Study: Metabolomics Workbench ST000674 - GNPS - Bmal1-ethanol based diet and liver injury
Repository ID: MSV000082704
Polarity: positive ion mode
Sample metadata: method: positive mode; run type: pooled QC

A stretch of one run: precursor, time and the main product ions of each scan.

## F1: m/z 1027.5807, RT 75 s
1027.5730   1000; 526.2917   618; 385.2746   400; 502.2905   311; 361.2735   211

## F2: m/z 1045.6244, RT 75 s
544.3396   1000; 520.3406   980; 1045.6230   869; 184.0738   197; 568.3395   74

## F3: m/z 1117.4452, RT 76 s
1117.4598   1000; 616.1754   558; 1099.2821   121; 757.1982   35

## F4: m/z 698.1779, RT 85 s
638.1587   1000; 698.1802   483; 594.1674   197; 521.1404   138; 656.1701   67

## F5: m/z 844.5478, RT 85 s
616.1755   1000; 542.3199   656; 566.3235   146; 617.1756   114; 483.2468   62; 638.1570   35

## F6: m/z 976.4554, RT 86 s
616.1766   1000; 674.2279   281; 976.4470   159

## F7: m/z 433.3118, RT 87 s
416.2156   1000; 433.3101   693; 228.1468   549; 119.0864   464; 120.0894   294; 135.0793   170; 136.0835   156; 282.1421   121; 377.2521   95; 377.2366   91

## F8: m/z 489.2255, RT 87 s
489.2293   1000; 59.0643   269; 105.0711   100; 119.0861   47; 120.0912   36

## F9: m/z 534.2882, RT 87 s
534.2873   1000; 493.0956   214; 475.2221   157; 489.2166   132; 249.1123   115; 105.0704   82; 489.2473   81; 517.2285   58; 337.2691   49; 88.1108   37

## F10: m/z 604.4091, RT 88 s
546.3535   1000; 184.0723   372; 604.4057   200; 528.3442   50

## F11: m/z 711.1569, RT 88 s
711.1519   1000; 615.1774   161; 651.1563   139; 651.1329   123; 615.1561   121; 498.1423   104; 530.1339   87; 571.1720   77; 555.1552   68; 542.1335   55

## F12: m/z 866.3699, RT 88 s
638.1576   1000; 866.3655   947; 594.1656   142; 521.1356   90; 656.1691   69

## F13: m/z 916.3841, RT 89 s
916.3806   1000; 638.1566   799; 594.1636   122; 656.1697   56; 521.1397   45; 616.1772   25

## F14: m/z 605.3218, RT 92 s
605.3248   1000; 547.3615   700; 184.0720   209; 59.0616   84; 185.0760   74; 546.3603   61; 464.3260   56; 351.2216   53; 588.3087   42; 529.3439   40

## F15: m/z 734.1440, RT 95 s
616.1760   1000; 638.1582   337; 496.3397   174; 674.2278   172; 734.1331   143; 594.1639   102; 518.3240   91; 557.1737   46; 617.1910   35; 656.1652   34

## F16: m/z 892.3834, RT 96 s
892.3828   1000; 638.1586   960; 594.1674   147; 656.1658   71; 521.1390   66

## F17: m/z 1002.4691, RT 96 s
616.1759   1000; 674.2290   275; 1002.4702   160; 991.6647   73; 496.3424   36; 518.3240   34; 944.4269   31

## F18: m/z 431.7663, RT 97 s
431.7697   1000; 367.1959   628; 184.0792   288; 295.1978   118; 86.0985   89; 192.9605   76; 162.9414   35; 367.2177   26; 295.1747   24; 240.0970   21

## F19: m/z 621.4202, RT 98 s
367.1942   1000; 621.4293   77; 522.3578   66; 586.3400   45; 184.0733   35; 494.2891   35

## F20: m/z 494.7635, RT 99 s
431.1874   1000; 472.7689   389; 473.2715   269; 313.2694   244; 184.0720   224; 375.1467   160; 118.9211   150; 463.7556   119; 86.0968   115; 432.2022   114

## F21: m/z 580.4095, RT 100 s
522.3546   1000; 184.0728   494; 504.3430   35

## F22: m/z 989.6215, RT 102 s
989.6171   1000; 496.3396   710; 762.9847   139; 519.3237   67; 497.3449   60; 518.3254   58; 987.5782   52; 478.3279   43; 184.0729   42; 926.5120   35

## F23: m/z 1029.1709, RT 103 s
1029.1718   1000; 496.3406   101; 1017.6931   90; 1018.6994   66; 1018.6716   49; 518.3182   40; 1013.6669   36; 522.3497   35; 497.3373   32; 534.2976   30

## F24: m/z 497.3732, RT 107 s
184.0732   1000; 479.3342   512; 185.0763   323; 104.1078   217; 124.9999   75; 105.1109   67; 314.2779   66; 86.0982   49

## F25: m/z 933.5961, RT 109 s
933.5922   1000; 480.3093   430; 454.2940   285; 339.2903   89; 462.2978   74; 313.2709   64; 436.2816   61; 518.3167   61; 519.3260   60; 653.1351   55

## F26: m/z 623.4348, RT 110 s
343.1932   1000; 184.0724   154; 522.3533   101; 523.3553   60

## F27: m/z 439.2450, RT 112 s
319.1944   1000; 439.2449   140; 379.2151   120; 379.2527   33

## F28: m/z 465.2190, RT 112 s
235.1482   1000; 331.1471   541; 220.1245   507; 465.2123   408; 313.1371   213; 237.1627   202; 223.1473   144; 225.0734   122; 119.0871   118; 197.0701   107

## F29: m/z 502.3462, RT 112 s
459.2485   1000; 441.2364   225; 339.2904   147; 443.2724   51

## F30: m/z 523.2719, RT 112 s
184.0727   1000; 505.3462   501; 185.0759   257; 104.1078   185; 125.0001   60; 340.2917   49; 105.1110   46; 523.2662   37; 86.0984   33

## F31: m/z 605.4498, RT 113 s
325.2109   1000; 605.4458   256

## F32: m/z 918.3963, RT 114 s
918.3986   1000; 638.1569   898; 594.1670   122; 656.1663   66; 521.1381   62

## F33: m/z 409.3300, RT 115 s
409.3302   1000; 151.0761   184; 391.3174   170; 165.0913   168; 177.0920   163; 191.1045   101; 205.1247   90; 251.1670   89; 179.1069   83; 279.0324   78

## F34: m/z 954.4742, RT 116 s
616.1776   1000; 674.2283   247; 954.4702   124

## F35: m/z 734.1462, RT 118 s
616.1747   1000; 638.1578   566; 734.1462   427; 674.2315   208; 594.1642   118; 521.1400   69; 656.1736   31

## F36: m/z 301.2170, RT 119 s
283.2832   1000; 301.2163   799; 253.2720   102; 265.2705   100; 180.9794   69; 219.1733   65; 283.2030   65; 171.1179   38; 271.2050   37; 157.1017   37

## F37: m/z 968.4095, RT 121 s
968.4108   1000; 616.1757   656; 638.1582   565; 594.1709   60; 656.1666   35; 521.1375   26

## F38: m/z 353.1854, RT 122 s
353.1867   1000; 83.0527   102; 159.0193   44; 293.1779   34; 147.1176   29; 215.0852   17; 336.2882   14; 211.0489   13; 147.0852   12; 55.0567   9

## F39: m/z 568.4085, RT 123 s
510.3551   1000; 184.0731   174; 568.4068   101; 492.3500   76

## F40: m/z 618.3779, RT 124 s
618.3767   1000; 88.1135   295; 559.1649   68; 531.2736   34

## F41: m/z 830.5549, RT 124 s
830.5555   1000; 282.2793   532; 300.2899   288; 531.2724   67; 252.2678   18

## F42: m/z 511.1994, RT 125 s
511.1992   1000; 184.0735   683; 455.1349   482; 493.3466   355; 185.0762   176; 104.1083   132; 124.9992   50; 328.2928   36; 86.0967   30; 105.1098   27

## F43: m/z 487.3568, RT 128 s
487.3606   1000; 235.1108   149; 281.0715   103; 217.0977   74; 427.2186   55; 151.0514   27; 149.0367   13; 444.2671   11; 431.1774   10; 197.0154   9

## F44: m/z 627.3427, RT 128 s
627.3396   1000; 97.0778   340; 139.1245   53; 616.1766   48; 554.2211   37; 531.1442   36; 370.2036   30; 610.2263   29; 567.2775   28; 610.2594   19

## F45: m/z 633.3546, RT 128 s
616.1757   1000; 573.4163   236; 557.1647   59; 498.1485   43; 103.0884   40; 531.2771   34

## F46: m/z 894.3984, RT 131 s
638.1569   1000; 894.3967   978; 594.1674   166; 656.1691   97; 521.1389   87

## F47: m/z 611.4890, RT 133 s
295.1959   1000; 551.4330   931; 355.2175   38

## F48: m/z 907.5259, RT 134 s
553.2529   1000; 847.6218   155; 907.5392   110; 852.3499   82; 639.1550   42

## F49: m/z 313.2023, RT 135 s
295.1971   1000; 149.0228   277; 91.0559   233; 205.0847   59

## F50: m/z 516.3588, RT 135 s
516.3630   1000; 349.1811   822; 133.0661   374; 457.2898   313; 473.2627   253; 169.1012   221; 456.2115   123; 396.2879   109; 171.1183   103; 396.2299   92

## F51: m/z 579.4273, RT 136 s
579.4356   1000; 301.2152   597; 438.3258   112; 561.2786   98; 119.0850   88; 534.2794   75; 184.0734   59; 478.1860   40; 185.0719   31; 120.0881   30

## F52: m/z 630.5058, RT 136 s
630.5036   1000; 489.3599   160; 531.2770   133; 417.2633   118; 416.2557   101; 570.1837   73; 119.0868   55; 415.2509   54; 100.1129   46; 352.2393   45

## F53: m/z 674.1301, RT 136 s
614.1822   1000; 674.1356   262; 616.1730   217; 638.1581   190; 594.1688   53; 555.1718   47

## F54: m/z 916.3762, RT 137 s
916.3789   1000; 660.1365   439; 617.1852   133; 616.1774   54; 678.1475   50; 636.1548   19; 616.2018   17; 614.1724   17; 601.1321   16; 616.1519   13

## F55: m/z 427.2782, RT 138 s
427.2810   1000; 383.2463   57; 391.2784   29; 101.1093   18; 367.1955   14; 135.1218   13

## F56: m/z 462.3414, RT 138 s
462.3448   1000; 427.3087   708; 409.3006   601; 373.2759   505; 391.2812   400; 345.2608   244; 445.1224   218; 313.0048   183; 402.2415   146; 265.2529   145

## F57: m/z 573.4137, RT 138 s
573.4188   1000; 453.1846   656; 528.3474   87; 451.1746   64; 146.9818   37; 556.3267   36; 59.0665   35; 88.1119   28

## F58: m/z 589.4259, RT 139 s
589.4271   1000; 59.0638   135; 459.3026   103; 571.3530   38; 531.2797   13; 526.2874   12; 587.4293   9

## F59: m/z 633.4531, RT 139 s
633.4521   1000; 616.1743   667; 351.2278   113; 557.1703   51; 498.1513   48; 571.1863   33; 573.4171   24

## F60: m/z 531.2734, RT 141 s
531.2722   1000; 119.0859   452; 472.2949   250; 133.0653   98; 397.2000   70; 411.1784   64; 263.1284   63; 307.1180   42; 471.2907   37; 243.1061   29

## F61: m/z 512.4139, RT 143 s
512.4105   1000; 327.2003   426; 494.3465   171; 133.0870   146; 184.0718   117; 452.2690   105; 495.3806   73; 177.1095   66; 351.3316   62; 185.0779   49

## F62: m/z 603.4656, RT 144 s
321.2098   1000; 603.4650   539

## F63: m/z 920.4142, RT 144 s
920.4120   1000; 638.1565   828; 594.1663   111; 656.1687   63; 521.1390   60

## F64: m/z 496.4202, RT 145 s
496.4201   1000; 283.1752   750; 184.0730   338; 479.3916   182; 133.0862   169; 478.3296   143; 89.0614   97; 177.1117   95; 104.1076   69; 313.2758   27

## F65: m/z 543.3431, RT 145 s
543.3450   1000; 506.3578   122; 104.1084   75; 459.2215   46; 513.8088   46; 506.2965   40; 341.3022   37; 447.2108   21; 484.2632   17; 162.9461   17

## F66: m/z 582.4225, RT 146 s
524.3709   1000; 184.0729   115; 582.4250   101; 506.3604   73

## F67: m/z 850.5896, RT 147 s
850.5912   1000; 546.3538   735; 465.2360   205; 487.2800   169; 568.3355   91; 518.3223   26

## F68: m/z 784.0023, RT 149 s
524.3693   1000; 783.9996   297; 543.3473   69; 184.0731   67; 506.3548   53; 525.3870   34

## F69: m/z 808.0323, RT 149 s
546.3550   1000; 487.2809   332; 808.0326   221; 547.3633   33

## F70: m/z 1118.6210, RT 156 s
482.3246   1000; 1118.6244   867; 464.3140   148; 341.3065   123

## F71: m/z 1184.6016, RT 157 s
531.2745   1000; 1184.6078   530; 547.3571   134; 548.2990   131; 546.3536   109; 637.3030   87; 548.3577   66; 397.2021   56; 411.1806   30

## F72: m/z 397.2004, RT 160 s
397.1963   1000; 119.0872   766; 337.2915   416; 263.1278   214; 133.0650   196; 110.9752   80; 117.0687   61; 315.2213   34

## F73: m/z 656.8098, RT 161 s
639.3143   1000; 637.3069   662; 581.2469   311; 583.2436   230; 656.8127   218; 527.1882   109; 640.3152   93; 582.2415   85; 525.1691   66; 331.2916   53

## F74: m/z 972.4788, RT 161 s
616.1763   1000; 972.4687   316; 637.3033   251; 654.3337   70

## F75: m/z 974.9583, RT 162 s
637.2994   1000; 974.9596   496; 659.2980   378; 659.2751   369; 618.1856   218; 704.5217   177; 654.3283   172; 644.3164   154; 581.2339   124; 616.1779   116

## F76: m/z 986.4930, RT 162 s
616.1715   1000; 986.5066   616; 617.1721   595; 926.4337   431; 660.2902   289; 639.3053   275; 704.5034   241; 637.3044   224; 716.2670   204; 659.2939   168

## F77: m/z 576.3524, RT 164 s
531.2735   1000; 119.0859   332; 263.1272   127; 397.2015   125; 133.0648   68; 411.1794   63; 307.1182   41

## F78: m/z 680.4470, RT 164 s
680.4496   1000; 184.0723   243; 620.1826   215; 619.2001   43; 663.4409   22; 619.1740   21; 620.3168   15; 618.1673   15; 618.2251   10; 650.1867   9

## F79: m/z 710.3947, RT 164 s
710.3920   1000; 380.2856   976; 379.2810   933; 353.2658   928; 354.2688   914; 650.1289   140; 650.1566   118; 74.1007   87; 530.1488   73; 637.2889   59

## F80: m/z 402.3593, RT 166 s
402.3602   1000; 385.3206   279; 367.3203   273; 100.1141   181; 367.2965   78; 342.0983   75; 342.2837   75; 339.2925   75; 88.1126   70; 243.1846   63

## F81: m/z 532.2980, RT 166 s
119.0863   1000; 120.0891   350; 398.2051   243; 133.0660   161; 412.1868   150; 263.1248   145; 264.1326   125; 397.1985   71; 308.1240   70; 307.1230   65

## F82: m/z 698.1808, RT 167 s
638.1587   1000; 698.1812   448; 594.1685   185; 521.1406   126; 656.1696   66

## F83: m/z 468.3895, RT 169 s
468.3943   1000; 283.1752   379; 451.3612   164; 348.2268   102; 89.0621   56; 133.0877   50; 177.1070   18; 85.0315   13; 177.1192   12

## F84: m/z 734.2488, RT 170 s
616.1772   1000; 638.1588   172; 674.2311   158; 734.2572   71; 594.1694   31

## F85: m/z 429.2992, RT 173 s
429.3023   1000; 351.2667   31

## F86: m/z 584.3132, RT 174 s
584.3137   1000; 539.2552   948; 159.0804   209; 483.1936   177; 231.0776   79; 253.1242   40; 175.0135   33

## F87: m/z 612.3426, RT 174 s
612.3455   1000; 437.3203   245; 487.0593   197; 74.0992   125; 549.3732   124; 567.3843   58; 355.0690   48; 525.3762   42; 457.0069   33; 553.2207   29

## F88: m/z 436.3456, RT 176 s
436.3494   1000; 149.0280   292; 391.2866   116; 251.1590   93; 184.0688   80; 113.0648   42; 88.1155   37; 125.0022   22; 84.0762   18

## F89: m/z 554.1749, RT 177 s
371.1023   1000; 355.0712   786; 223.0650   286; 281.0518   229; 554.1768   229; 266.9998   219; 207.0317   105; 537.1528   88; 297.0855   67; 519.1376   46

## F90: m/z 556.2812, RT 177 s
373.1010   1000; 357.0691   615; 539.2556   414; 371.1023   324; 355.0684   248; 223.0631   214; 372.1042   208; 268.9959   185; 281.0524   169; 356.0724   159

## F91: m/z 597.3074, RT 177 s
597.3095   1000; 59.0635   165; 455.1322   163; 537.2773   137; 537.1962   31; 580.1722   26; 579.0713   26; 403.2130   25; 403.1991   22; 537.3148   21

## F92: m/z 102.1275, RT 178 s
102.1297   1000; 60.0484   860; 60.0848   132; 58.0679   59; 74.0991   58

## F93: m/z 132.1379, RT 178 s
132.1391   1000; 86.0978   830; 115.0872   181; 58.0684   94; 73.0431   78; 114.1315   46; 114.1052   43; 72.0825   42; 115.1355   39; 114.1236   35

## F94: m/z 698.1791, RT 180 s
638.1572   1000; 698.1793   470; 594.1694   178; 521.1381   104; 656.1616   49

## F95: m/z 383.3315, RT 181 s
323.2257   1000; 59.0645   321; 347.2587   188; 325.2816   182; 157.1019   126; 100.1144   76; 341.2083   47; 81.0721   45; 323.2480   45; 301.2171   44

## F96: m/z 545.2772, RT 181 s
435.1682   1000; 545.2776   439; 229.0018   319; 485.1248   156; 379.1089   152; 183.0430   143; 165.0356   42

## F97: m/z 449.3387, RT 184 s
449.3341   1000; 389.2545   424; 367.2818   353; 59.0630   280; 243.0201   263; 405.2619   116; 165.0328   74; 164.9259   59; 147.0211   56; 197.0534   48

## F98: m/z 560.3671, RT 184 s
560.3685   1000; 501.2903   343; 500.1119   112; 104.1066   41; 355.3185   38; 500.1945   21; 525.3849   17; 456.1367   16; 443.3500   16; 146.9787   14

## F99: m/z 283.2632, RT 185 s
114.9621   1000; 163.0281   409; 102.9684   408; 171.0216   389; 96.9480   287; 135.1136   213; 121.1041   202; 265.2443   168; 84.0795   147; 57.0723   130

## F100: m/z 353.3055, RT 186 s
59.0607   1000; 336.2971   955; 336.2427   954; 81.0758   938; 198.1271   550; 236.2027   400; 208.1662   376

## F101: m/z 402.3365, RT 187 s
269.2437   1000; 174.1490   819; 367.3246   623; 385.3466   346; 324.2344   341; 156.1384   305; 384.3467   159; 325.0367   146; 303.2264   141; 324.2852   98

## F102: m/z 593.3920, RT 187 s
363.1685   1000; 419.2359   661; 475.2989   614; 307.1074   353; 251.0457   150; 463.3217   132; 59.0622   104; 591.4550   88; 463.3411   78; 533.3262   63

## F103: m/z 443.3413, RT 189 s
323.2255   1000; 383.2476   130; 309.2108   112

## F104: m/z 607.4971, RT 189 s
323.2253   1000; 607.4949   781; 431.3863   123; 165.0892   38

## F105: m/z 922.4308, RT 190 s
922.4282   1000; 638.1573   785; 594.1662   103; 656.1676   67; 521.1393   45

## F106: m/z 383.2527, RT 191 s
323.2250   1000; 383.2524   262

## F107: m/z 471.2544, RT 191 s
471.2552   1000; 328.2957   320; 436.2817   191; 436.3038   116; 454.2971   93; 327.2840   86; 370.1318   61; 351.3139   45; 454.3104   34; 327.2771   29

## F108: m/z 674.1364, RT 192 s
614.1800   1000; 616.1696   258; 674.1348   238; 638.1484   128; 329.2411   99; 555.1655   68; 330.2459   50; 521.1492   46; 594.1559   38; 594.1765   32

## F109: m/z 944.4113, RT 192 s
944.4034   1000; 660.1397   668; 617.1776   284; 616.1741   180; 678.1385   109; 667.5161   54; 643.4328   43; 615.1810   42; 678.1900   33; 601.1115   21

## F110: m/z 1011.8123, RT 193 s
667.5150   1000; 1011.8084   921; 727.5398   124; 309.2134   52; 653.5059   41; 635.4885   34

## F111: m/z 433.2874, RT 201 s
433.2852   1000; 375.2074   122; 216.1306   115; 418.2610   66; 231.1511   64; 188.1087   50; 416.2234   39; 135.0763   34; 418.2785   33; 377.2130   31

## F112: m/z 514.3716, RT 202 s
514.3767   1000; 375.3204   254; 334.2650   128; 394.3026   118; 463.3375   110; 95.0873   74; 333.3110   69; 153.0892   62; 69.0747   51; 81.0718   48

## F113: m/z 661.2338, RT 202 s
616.1757   1000; 557.1600   130; 617.1782   69; 557.1397   34

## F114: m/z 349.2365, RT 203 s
314.9156   1000; 331.9419   491; 331.9548   447; 332.1691   357; 265.1696   319; 194.0821   273; 332.0045   179; 296.9178   169; 266.0782   160; 98.9885   98

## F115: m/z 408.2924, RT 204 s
149.0232   1000; 408.2933   685; 391.2844   484; 136.0413   128; 167.0332   105; 279.1595   75; 81.0704   55; 121.1023   49; 135.1168   41; 149.1303   40

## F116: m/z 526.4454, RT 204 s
526.4417   1000; 463.3901   455; 406.2301   426; 341.1816   401; 184.0722   284; 415.0320   282; 509.3481   257; 508.3619   220; 221.1190   218; 491.3705   214

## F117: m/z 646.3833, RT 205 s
646.3847   1000; 616.1876   71; 184.0730   63; 503.3669   47; 588.2444   34; 428.2218   31; 505.3892   29; 586.1624   29; 487.2594   26; 59.0623   15

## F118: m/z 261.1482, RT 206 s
98.9759   1000; 139.9964   292; 160.0392   263; 158.9933   262; 159.0285   196; 141.0382   154; 99.9822   126; 142.0373   124; 201.0979   110; 141.0038   93
